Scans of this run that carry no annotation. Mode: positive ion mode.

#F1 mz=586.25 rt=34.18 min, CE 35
strong (>30%): 271.13 392.14 410.17 411.11 568.18
medium (5-30%): 357.02 357.18 374.93 375.17 392.84 393.07 551.03 568.63 569.00

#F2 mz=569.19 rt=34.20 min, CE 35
strong (>30%): 342.88 541.23 541.70 551.00
medium (5-30%): 325.07 476.95 482.88 505.68 524.14 549.88 550.09 550.46 551.91 561.27

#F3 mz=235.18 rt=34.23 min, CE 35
strong (>30%): 85.91
medium (5-30%): 86.92

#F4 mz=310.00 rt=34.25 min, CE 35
strong (>30%): 244.01 246.00 267.90 281.92
medium (5-30%): 201.93 203.91 209.09 244.97 246.97 266.74 266.97 279.01 280.99 282.90

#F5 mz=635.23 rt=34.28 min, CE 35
strong (>30%): 311.05 323.00 340.92
medium (5-30%): 279.04 291.00 325.05
weak (<5%): 250.98 251.20 442.86 472.89 503.05 616.12 616.86 617.12

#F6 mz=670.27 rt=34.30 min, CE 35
strong (>30%): 311.05 323.05 340.91 634.83
medium (5-30%): 251.12 278.93 279.17 312.05 325.09 358.87 473.08 502.82 635.82
weak (<5%): 291.09

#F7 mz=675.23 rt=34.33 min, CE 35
strong (>30%): 317.01
medium (5-30%): 233.11 297.05 299.00 318.03 381.13 441.05 543.16 544.14 645.14 646.08 657.09 658.18
weak (<5%): 525.13

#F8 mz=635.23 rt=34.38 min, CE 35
strong (>30%): 311.05 323.09 340.92
medium (5-30%): 279.09 291.08 325.02
weak (<5%): 186.99 251.09 259.09 292.04 312.15 324.07 442.98 472.94

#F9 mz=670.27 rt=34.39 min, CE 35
strong (>30%): 311.09 323.09 340.92 634.77
medium (5-30%): 279.09 291.06 312.06 325.04 358.85 472.96 502.86 635.85 652.14
weak (<5%): 651.05

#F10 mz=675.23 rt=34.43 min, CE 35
strong (>30%): 317.02
medium (5-30%): 233.11 296.83 297.03 298.88 299.09 318.05 381.00 441.09 543.13 645.18 646.14 657.19 658.22

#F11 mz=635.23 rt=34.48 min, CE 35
strong (>30%): 311.05 323.06 340.88
medium (5-30%): 279.08 291.09 325.02
weak (<5%): 186.99 198.97 216.98 251.01 323.99 389.14 472.98 502.97

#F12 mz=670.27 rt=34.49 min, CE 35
strong (>30%): 311.09 323.09 340.90 634.82
medium (5-30%): 279.12 312.05 325.04 358.81 502.77
weak (<5%): 250.97 251.17 473.00 537.91 635.95

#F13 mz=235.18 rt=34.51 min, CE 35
strong (>30%): 85.95
medium (5-30%): 86.94
weak (<5%): 194.92

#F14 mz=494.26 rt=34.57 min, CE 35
strong (>30%): 458.96
medium (5-30%): 193.10 211.02 228.98 423.00 440.88 441.11 451.10 476.71
weak (<5%): 253.00 295.03 396.82 475.10 475.91

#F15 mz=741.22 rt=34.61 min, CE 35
strong (>30%): 287.04 432.94 594.91
medium (5-30%): 329.01 434.00 578.88 596.05
weak (<5%): 288.05 397.05 414.98 415.16 449.09 560.88 579.87

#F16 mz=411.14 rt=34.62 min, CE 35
strong (>30%): 393.02
medium (5-30%): 349.08 394.01
weak (<5%): 375.01

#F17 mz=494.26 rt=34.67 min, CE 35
strong (>30%): 458.94
medium (5-30%): 193.08 211.02 229.04 423.04 441.03 476.78
weak (<5%): 175.05 253.00 295.02 295.18 319.15 397.10 451.11

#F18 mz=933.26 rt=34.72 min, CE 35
strong (>30%): 286.96 432.95
weak (<5%): 338.99 594.82 608.99 784.89 785.09 786.82 787.19 913.34 913.88 914.99 916.36 918.45

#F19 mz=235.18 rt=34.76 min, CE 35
strong (>30%): 85.96
medium (5-30%): 86.95
weak (<5%): 193.92 194.93

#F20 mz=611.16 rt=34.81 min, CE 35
strong (>30%): 287.08 397.14 448.18 449.09
medium (5-30%): 194.99 236.06 365.10 368.05 398.17 399.17 436.14 450.06 577.22 578.13

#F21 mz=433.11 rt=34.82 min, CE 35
strong (>30%): 287.04
medium (5-30%): 288.01
weak (<5%): 389.10

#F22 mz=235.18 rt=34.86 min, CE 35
strong (>30%): 85.92
medium (5-30%): 86.99
weak (<5%): 194.87

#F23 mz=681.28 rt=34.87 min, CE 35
strong (>30%): 663.18
medium (5-30%): 301.14 319.08 337.00 630.98 631.17 645.04 664.15
weak (<5%): 259.13 320.12 337.99 646.00 648.99 662.38

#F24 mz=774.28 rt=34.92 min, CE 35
strong (>30%): 264.92 400.97 418.61
medium (5-30%): 234.87 330.08 351.01 355.99 369.02 383.05 611.03
weak (<5%): 247.00 314.83 315.04 330.97

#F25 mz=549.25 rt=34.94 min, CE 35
strong (>30%): 211.08 401.05
medium (5-30%): 372.83 402.05 403.14 504.14 529.99
weak (<5%): 175.01 193.04 372.22 383.14 402.82 419.05 531.02

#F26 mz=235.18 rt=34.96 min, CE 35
strong (>30%): 85.96
medium (5-30%): 86.94

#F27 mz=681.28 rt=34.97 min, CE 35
strong (>30%): 663.14
medium (5-30%): 259.00 287.01 301.07 319.04 337.02 432.85 631.01 645.09 646.05 664.16
weak (<5%): 320.08 433.09 649.06

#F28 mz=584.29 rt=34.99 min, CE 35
strong (>30%): 338.76 548.78 549.12
medium (5-30%): 210.91 211.08 228.88 320.78 498.92 511.00 548.18 554.23 563.07 565.11 574.14

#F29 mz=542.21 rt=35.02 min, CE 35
strong (>30%): 230.85 248.79 295.01 312.86 330.95 388.84 406.86 424.72 509.45
medium (5-30%): 268.95 269.08 302.76 407.65 491.33

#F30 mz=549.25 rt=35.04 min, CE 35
strong (>30%): 211.00 401.14
medium (5-30%): 175.04 193.02 328.09 372.11 372.86 402.10 403.06 504.10 505.04 529.97 530.22
weak (<5%): 418.98

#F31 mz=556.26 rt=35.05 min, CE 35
strong (>30%): 521.00
medium (5-30%): 538.78
weak (<5%): 343.12 379.04 422.91 427.01 468.92 476.80 503.12 518.77 524.12 536.99 537.18 537.92

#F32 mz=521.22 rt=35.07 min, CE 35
strong (>30%): 292.95 503.05
medium (5-30%): 327.05 503.86 504.15
weak (<5%): 158.95 201.03 214.79 215.00 235.04 257.06 294.10 466.92 485.04

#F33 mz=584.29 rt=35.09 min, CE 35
strong (>30%): 338.81 548.92 562.96 565.17
medium (5-30%): 211.04 228.96 499.02 530.45 548.06 548.33 553.14 564.00 566.09 573.22

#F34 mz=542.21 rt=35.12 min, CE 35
strong (>30%): 230.92 248.81 295.04 330.80 388.95 406.79 424.74
medium (5-30%): 268.96 302.87 303.17 312.89 491.00 491.47 525.63

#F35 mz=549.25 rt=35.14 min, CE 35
strong (>30%): 210.99 401.10
medium (5-30%): 193.01 328.05 372.11 372.63 372.98 402.11 403.12 419.04 504.04 505.16 530.09
weak (<5%): 212.13

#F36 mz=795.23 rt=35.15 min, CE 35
strong (>30%): 341.01 353.03 355.10 370.83
medium (5-30%): 281.19 320.99 570.97 571.26 588.98 617.09 619.08 647.97 649.00 775.94

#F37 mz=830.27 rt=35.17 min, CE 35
strong (>30%): 341.04 353.04 370.86 794.79
medium (5-30%): 281.12 309.08 354.06 355.10 371.90 571.03 588.93 589.17 618.84 795.85

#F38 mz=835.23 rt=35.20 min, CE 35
strong (>30%): 615.14 659.09
medium (5-30%): 616.17 641.08 660.09 791.00 792.15 817.03 818.03
weak (<5%): 446.99 447.18 642.12 773.05 816.10

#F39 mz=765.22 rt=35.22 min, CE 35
strong (>30%): 311.08 323.07 331.08 559.04 617.13
medium (5-30%): 325.09 332.07 340.97 477.06 541.05 602.99 618.13 734.82 735.05

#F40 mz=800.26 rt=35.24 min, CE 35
strong (>30%): 311.09 323.05 559.00 764.62 764.88
medium (5-30%): 279.05 325.08 340.70 340.94 522.93 540.90 588.88 734.91 765.86

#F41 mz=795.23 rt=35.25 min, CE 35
strong (>30%): 341.06 353.07 355.09 370.83
medium (5-30%): 289.05 308.95 321.10 326.07 365.09 383.05 553.10 570.95 589.02 619.03

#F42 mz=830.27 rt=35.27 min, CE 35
strong (>30%): 341.09 353.12 370.88 794.80
medium (5-30%): 309.12 321.12 355.04 371.82 372.04 571.09 588.88 589.08 618.95 795.80

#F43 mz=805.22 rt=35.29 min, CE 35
strong (>30%): 585.14 629.08
medium (5-30%): 403.08 586.08 611.05 630.06 761.07 762.03 787.05 788.06
weak (<5%): 447.08 567.10 612.00 743.07

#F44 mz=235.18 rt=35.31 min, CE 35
strong (>30%): 85.97
medium (5-30%): 86.97
weak (<5%): 194.14 215.97

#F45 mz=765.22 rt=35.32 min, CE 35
strong (>30%): 311.00 323.00 541.00 559.01 734.90
medium (5-30%): 251.10 279.09 291.01 325.09 340.78 477.10 522.96 588.95 603.01

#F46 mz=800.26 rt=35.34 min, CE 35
strong (>30%): 310.97 323.04 541.05 559.05 764.85
medium (5-30%): 279.01 312.14 325.08 340.82 341.07 522.90 560.02 734.95 765.78

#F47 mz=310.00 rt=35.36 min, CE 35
strong (>30%): 246.01 267.87 281.96
medium (5-30%): 176.85 201.86 203.91 208.99 243.96 244.93 246.99 268.81 279.06 281.00 282.96

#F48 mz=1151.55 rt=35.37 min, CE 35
strong (>30%): 627.02 644.66 644.98 662.84 1005.10 1006.09
medium (5-30%): 451.26 469.10 487.06 609.05 663.16 719.18 824.81 825.07

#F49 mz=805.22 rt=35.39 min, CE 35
strong (>30%): 585.18 629.15
medium (5-30%): 403.17 586.18 611.06 630.13 761.06 762.01 787.03 788.04
weak (<5%): 402.98 567.08 611.91 612.09

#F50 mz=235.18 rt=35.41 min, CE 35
strong (>30%): 85.95
medium (5-30%): 86.92
weak (<5%): 216.01

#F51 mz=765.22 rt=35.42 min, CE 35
strong (>30%): 311.07 323.08 325.09 540.99 559.00 602.96 735.03
medium (5-30%): 291.04 340.73 340.99 523.00 604.03 734.56 734.73

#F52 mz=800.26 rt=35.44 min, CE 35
strong (>30%): 311.09 323.09 559.04 764.83
medium (5-30%): 251.03 279.18 325.10 340.91 523.00 540.96 541.25 588.79 589.04 734.95

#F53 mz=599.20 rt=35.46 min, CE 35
strong (>30%): 563.00 580.95
medium (5-30%): 249.06 460.96 478.86 497.07 514.77 526.98 544.93 563.76 564.08 581.98
weak (<5%): 266.84 485.07

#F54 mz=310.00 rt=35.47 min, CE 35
strong (>30%): 243.94 245.97 267.83 281.92
medium (5-30%): 174.92 176.91 201.85 203.87 209.00 244.95 246.91 279.05 280.90 282.94

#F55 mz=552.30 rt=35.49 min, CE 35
strong (>30%): 516.97 534.54 534.89
medium (5-30%): 211.00 228.92 324.10 389.15 481.06 498.92 499.13 532.86 533.10 534.00 541.99

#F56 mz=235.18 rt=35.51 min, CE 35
strong (>30%): 85.94
medium (5-30%): 86.95
weak (<5%): 215.02 216.95

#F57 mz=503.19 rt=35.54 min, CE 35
strong (>30%): 311.04 323.04
medium (5-30%): 160.95 174.99 254.99 291.00 324.09 340.91 484.92 485.18
weak (<5%): 178.94 187.02 217.08 484.03

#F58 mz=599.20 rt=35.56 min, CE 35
strong (>30%): 562.98 580.96
medium (5-30%): 461.00 478.78 478.99 485.06 526.98 544.99 563.96
weak (<5%): 410.13 462.13 497.02 514.87 581.94

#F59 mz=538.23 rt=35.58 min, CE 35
strong (>30%): 340.92 502.86
medium (5-30%): 310.97 312.00 323.07 341.87 342.11 358.83 503.83
weak (<5%): 192.96 279.00 324.06 329.06 359.87

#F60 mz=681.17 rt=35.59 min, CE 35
strong (>30%): 287.00 432.97
medium (5-30%): 287.96 433.94 534.87
weak (<5%): 329.01 516.96 517.17 517.97 535.86 645.12 649.18 662.13 663.10

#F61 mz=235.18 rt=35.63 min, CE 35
strong (>30%): 85.95
medium (5-30%): 86.96
weak (<5%): 194.79 194.99 214.85

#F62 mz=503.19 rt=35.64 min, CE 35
strong (>30%): 311.04 323.01
medium (5-30%): 160.96 175.00 216.98 291.07 340.95
weak (<5%): 178.96 187.05 279.04 295.04 324.01 484.70 485.01

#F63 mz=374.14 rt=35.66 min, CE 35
strong (>30%): 126.94 320.87 338.82
medium (5-30%): 170.95 194.78 199.03 216.87 230.88 234.97 248.88 265.97 302.99 321.83 339.88

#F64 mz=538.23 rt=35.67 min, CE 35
strong (>30%): 340.96 502.86
medium (5-30%): 311.05 323.12 324.06 341.83 342.04 358.75 503.83
weak (<5%): 312.01 328.86 329.09 360.00 465.12

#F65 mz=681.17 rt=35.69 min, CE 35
strong (>30%): 287.00 432.91
medium (5-30%): 288.00 433.89 534.91
weak (<5%): 318.97 328.98 337.03 517.00 517.97 535.64 536.01 644.64 645.12

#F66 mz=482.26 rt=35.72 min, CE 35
strong (>30%): 285.06 429.09 447.08
medium (5-30%): 439.92 441.00 441.96 464.63
weak (<5%): 319.02 410.79 411.00 440.78 445.90 457.58 463.06

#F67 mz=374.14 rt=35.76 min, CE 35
strong (>30%): 126.96 320.90 338.77
medium (5-30%): 188.93 194.86 198.97 216.92 230.83 234.98 247.93 248.91 265.98 302.89 339.78

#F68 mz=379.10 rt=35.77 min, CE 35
strong (>30%): 309.85 311.88 335.05
medium (5-30%): 293.05 310.84 336.04
weak (<5%): 227.05 270.82 270.99 316.92 317.09 318.11 358.12 361.19

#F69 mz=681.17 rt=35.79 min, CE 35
strong (>30%): 286.99 433.00
medium (5-30%): 287.92 433.93 534.83 535.09 645.01
weak (<5%): 318.92 319.13 336.96 516.94 535.98 663.01 663.18

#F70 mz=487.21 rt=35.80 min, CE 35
strong (>30%): 325.11
medium (5-30%): 202.92 250.98 251.17 259.04 307.17 326.06
weak (<5%): 202.75 327.00 405.15 407.55 468.73 470.03 477.58

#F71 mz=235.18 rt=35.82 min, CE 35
strong (>30%): 85.95
medium (5-30%): 86.94
weak (<5%): 194.82

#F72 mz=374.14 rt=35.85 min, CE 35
strong (>30%): 126.93 320.89 338.78
medium (5-30%): 194.85 216.92 230.71 230.90 248.88 265.97 302.97 320.53 339.66 339.85 355.07

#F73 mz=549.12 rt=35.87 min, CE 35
strong (>30%): 301.00
medium (5-30%): 301.99 401.16
weak (<5%): 402.02 530.08 530.98 532.03

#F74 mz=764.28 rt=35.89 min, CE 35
strong (>30%): 603.04 721.15
medium (5-30%): 243.92 311.07 323.01 340.98 385.05 571.08 571.92 572.20 601.90 722.20 733.80
weak (<5%): 478.95

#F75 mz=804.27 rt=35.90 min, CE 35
strong (>30%): 446.01
medium (5-30%): 370.94 389.00 447.01 570.08 675.15 729.23 730.12 747.15 748.17 774.13 775.27 786.13 787.22

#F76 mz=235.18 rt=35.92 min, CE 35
strong (>30%): 85.93
medium (5-30%): 86.98
weak (<5%): 194.99

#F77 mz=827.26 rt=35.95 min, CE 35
strong (>30%): 287.00 432.91
medium (5-30%): 649.23 650.20
weak (<5%): 416.93 478.67 594.83 651.21 680.68 680.95 775.18 780.90 808.16 809.09

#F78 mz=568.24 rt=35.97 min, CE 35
strong (>30%): 370.91 388.77 532.74
medium (5-30%): 166.98 318.96 340.96 341.17 353.08 358.95 371.96 372.26 389.64 389.94 549.03

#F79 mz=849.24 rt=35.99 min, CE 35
strong (>30%): 703.09 704.10
medium (5-30%): 417.13 705.08
weak (<5%): 418.11 685.13 687.26 828.95 830.07

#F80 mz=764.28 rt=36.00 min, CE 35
strong (>30%): 603.05 721.19
medium (5-30%): 311.08 340.92 445.05 571.05 571.90 583.93 589.15 601.83 722.19 733.72 744.76 745.98

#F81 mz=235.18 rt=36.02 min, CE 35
strong (>30%): 85.95
medium (5-30%): 86.96
weak (<5%): 120.86

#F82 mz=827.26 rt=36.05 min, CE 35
strong (>30%): 286.96 432.94
medium (5-30%): 649.20
weak (<5%): 448.95 594.69 594.94 648.84 650.02 650.26 680.95 781.20 782.15 808.93 809.20

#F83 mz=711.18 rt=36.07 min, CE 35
strong (>30%): 317.05 462.94
medium (5-30%): 318.01 463.93 564.88
weak (<5%): 359.06 546.99 548.13 565.74 566.17

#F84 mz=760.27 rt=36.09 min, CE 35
strong (>30%): 369.04 387.04 404.90
medium (5-30%): 273.00 285.09 296.99 338.97 351.06 398.91 434.87 482.95 512.93 688.95 743.00

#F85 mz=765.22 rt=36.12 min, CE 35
strong (>30%): 589.14
medium (5-30%): 590.10
weak (<5%): 427.03 602.82 603.08 617.05 746.14 746.98

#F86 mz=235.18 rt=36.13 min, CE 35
strong (>30%): 85.93
weak (<5%): 86.97 194.98

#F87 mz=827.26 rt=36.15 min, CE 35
strong (>30%): 286.95 432.92
medium (5-30%): 542.81 543.14 649.19 664.10 680.98 781.01 781.25 782.22 783.22 808.06 808.69 809.16

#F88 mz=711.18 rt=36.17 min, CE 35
strong (>30%): 317.01 462.95
medium (5-30%): 318.00 463.91 564.91
weak (<5%): 287.01 302.01 359.06 432.92 547.00 548.00 565.89

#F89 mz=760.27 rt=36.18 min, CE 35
strong (>30%): 369.06 386.97 404.94
medium (5-30%): 273.08 285.08 339.03 351.10 370.04 387.91 399.06 405.86 495.03 512.90 689.02

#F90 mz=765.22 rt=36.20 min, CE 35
strong (>30%): 589.09
medium (5-30%): 590.09
weak (<5%): 427.09 719.19

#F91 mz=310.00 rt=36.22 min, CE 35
strong (>30%): 246.00 267.86 281.90
medium (5-30%): 176.79 201.92 203.97 243.99 244.95 246.97 266.86 279.09 280.94 282.91 291.01

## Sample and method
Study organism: Lotus japonicus
MS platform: LTQ-FT (Thermo Fisher Scientific)
Run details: tissue: stem; organism: Lotus japonicus; ecotype: B-129
Study: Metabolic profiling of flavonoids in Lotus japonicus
